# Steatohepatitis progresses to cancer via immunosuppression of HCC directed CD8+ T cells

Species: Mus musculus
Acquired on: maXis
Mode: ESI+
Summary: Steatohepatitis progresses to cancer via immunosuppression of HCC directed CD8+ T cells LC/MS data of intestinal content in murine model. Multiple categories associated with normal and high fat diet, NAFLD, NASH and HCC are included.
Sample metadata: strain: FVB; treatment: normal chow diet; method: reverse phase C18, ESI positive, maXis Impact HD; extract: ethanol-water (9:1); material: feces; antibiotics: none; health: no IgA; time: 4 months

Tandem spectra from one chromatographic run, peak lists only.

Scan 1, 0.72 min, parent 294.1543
**over 30%** 138.0545 144.0609 186.0797 230.1391 276.1067 276.1411
**5 to 30%** 131.0013 168.0724 180.0722 221.0868 255.0793 258.1379 277.1495 278.1057

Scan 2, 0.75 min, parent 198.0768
**over 30%** 132.9585 173.9846 191.0704 198.0774
**5 to 30%** 80.0506 98.9749 112.0405 114.9308 125.0313 149.0716 162.0909 176.1067 176.9746 182.0781

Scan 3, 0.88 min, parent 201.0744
**over 30%** 201.0756
**5 to 30%** 88.0383 90.9477 112.0879 126.0570 132.1044 156.1360 165.0621 167.1250 175.1213 184.0645 184.1316 193.1250 195.9612

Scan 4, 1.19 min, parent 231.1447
**over 30%** 114.0654 231.1433
**5 to 30%** 84.0768 85.0834 89.0438 102.0161 116.0732 120.0432 133.9910 143.0323 168.1157 176.0701 182.0848 207.0532

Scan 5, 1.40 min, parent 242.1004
**over 30%** 127.0528 242.1015
**5 to 30%** 84.0829 109.0993 117.0322 117.0528 142.9625 147.0244 179.1256 195.9600 205.2003 214.1552 224.1107 226.0772

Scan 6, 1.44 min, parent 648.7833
**over 30%** 204.0873 291.1561 301.1387 389.1312
**5 to 30%** 111.0435 126.0543 129.0533 170.0820 186.0520 186.0747 302.1357 391.1754 433.6856 504.2159

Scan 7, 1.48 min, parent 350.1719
**over 30%** 305.1110 306.1211 350.1700
**5 to 30%** 124.0763 132.0789 138.0550 149.0429 169.0626 176.0722 220.1159 277.1294 315.1510 333.1568 334.1592

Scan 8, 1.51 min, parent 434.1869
**over 30%** 434.1880
**5 to 30%** 127.0873 169.0927 201.0706
**up to 5%** 170.0805 183.1118 215.0865 254.1079 272.1122 306.1336 323.1592 392.1821 416.1792 432.1873

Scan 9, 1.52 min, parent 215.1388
**over 30%** 116.0706 215.1375
**5 to 30%** 117.0711 121.0673 126.0492 141.0045 151.1088 152.0780 168.0460 168.0988 196.1225 197.0418 197.0799 198.0753

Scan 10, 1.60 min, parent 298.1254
**over 30%** 114.0652 152.0550 166.0728 178.0852 210.1116 234.1123 264.0818 280.0850 280.1180 296.1376
**5 to 30%** 222.0792 252.1118 267.0936 296.1948

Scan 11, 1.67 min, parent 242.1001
**over 30%** 242.1032
**5 to 30%** 86.0952 111.0451 128.0707 165.0918 170.0640 206.0451 207.1087 213.0923 224.0943 225.1200
**up to 5%** 135.0468 204.0338 205.0855

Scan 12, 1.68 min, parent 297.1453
**over 30%** 297.1465
**5 to 30%** 86.0941 126.0575 152.0554 156.0784 192.1019 194.0788 222.0810 232.0627 250.1054 261.1237 278.1361 280.1202 295.1643
